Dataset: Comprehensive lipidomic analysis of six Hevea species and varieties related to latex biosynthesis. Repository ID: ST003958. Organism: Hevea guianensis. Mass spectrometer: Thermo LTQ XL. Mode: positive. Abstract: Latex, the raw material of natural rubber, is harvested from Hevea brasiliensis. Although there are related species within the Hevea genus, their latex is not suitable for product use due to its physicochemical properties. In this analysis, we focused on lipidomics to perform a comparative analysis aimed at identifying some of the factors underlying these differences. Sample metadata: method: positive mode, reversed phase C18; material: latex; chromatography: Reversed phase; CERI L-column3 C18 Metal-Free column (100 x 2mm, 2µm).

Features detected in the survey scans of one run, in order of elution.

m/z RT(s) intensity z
221.1 1946 2.9e3 -
359.0 1947 4.3e3 -
221.0 1947 3.1e3 -
1106.6 1948 3.4e3 -
401.1 1948 3.0e3 -
221.0 1953 3.4e3 -
281.1 1953 3.1e3 -
299.1 1954 4.8e3 -
1106.6 1955 4.1e3 -
359.0 1956 4.4e3 -
415.0 1958 4.8e3 -
221.0 1958 3.5e3 -
288.9 1959 3.0e3 -
1146.6 1960 2.8e3 -
503.1 1962 3.7e3 -
1129.9 1964 6.0e3 -
281.1 1964 3.6e3 -
221.0 1966 3.1e3 -
281.1 1969 2.0e3 -
228.4 1973 1.5e3 -
221.0 1974 2.8e3 -
415.0 1975 5.2e3 -
282.9 1975 4.7e3 -
255.9 1977 3.8e3 -
1146.6 1977 2.9e3 -
503.1 1981 2.6e3 -
221.1 1983 3.1e3 -
350.9 1987 3.5e3 -
341.1 1987 3.9e3 -
221.1 1987 3.3e3 -
359.0 1989 4.3e3 -
282.9 1992 3.9e3 -
209.0 1997 1.5e3 -
429.1 1999 3.9e3 -
221.1 1999 4.3e3 -
219.2 2000 2.2e3 -
1146.6 2003 3.3e3 -
503.1 2003 2.7e3 -
341.1 2004 5.2e3 -
221.1 2006 2.8e3 -
359.0 2008 4.3e3 -
256.0 2008 3.6e3 -
1146.6 2010 2.5e3 -
281.1 2010 2.0e3 -
503.1 2010 2.3e3 -
341.1 2012 4.3e3 -
341.1 2015 3.5e3 -
503.1 2016 3.4e3 -
281.1 2020 2.4e3 -
221.1 2024 3.7e3 -
1146.6 2026 2.7e3 -
223.1 2026 1.9e3 -
341.1 2027 4.2e3 -
299.1 2028 4.8e3 -
221.1 2029 2.8e3 -
341.1 2030 2.1e3 -
415.0 2031 5.0e3 -
1163.7 2034 1.7e3 -
341.1 2036 3.7e3 -
255.9 2038 2.8e3 -
416.0 2040 1.7e3 -
359.0 2043 4.8e3 -
221.1 2044 4.1e3 -
415.0 2045 4.7e3 -
219.2 2047 2.2e3 -
1146.6 2049 2.7e3 -
415.0 2052 5.4e3 -
221.1 2056 4.5e3 -
1163.7 2056 2.1e3 -
415.0 2059 4.4e3 -
355.1 2061 6.7e3 -
299.1 2062 4.0e3 -
415.0 2062 4.0e3 -
341.1 2063 3.7e3 -
341.1 2066 4.0e3 -
503.1 2073 2.7e3 -
341.1 2076 3.0e3 -
281.1 2078 3.1e3 -
355.1 2088 7.0e3 -
503.1 2089 2.5e3 -
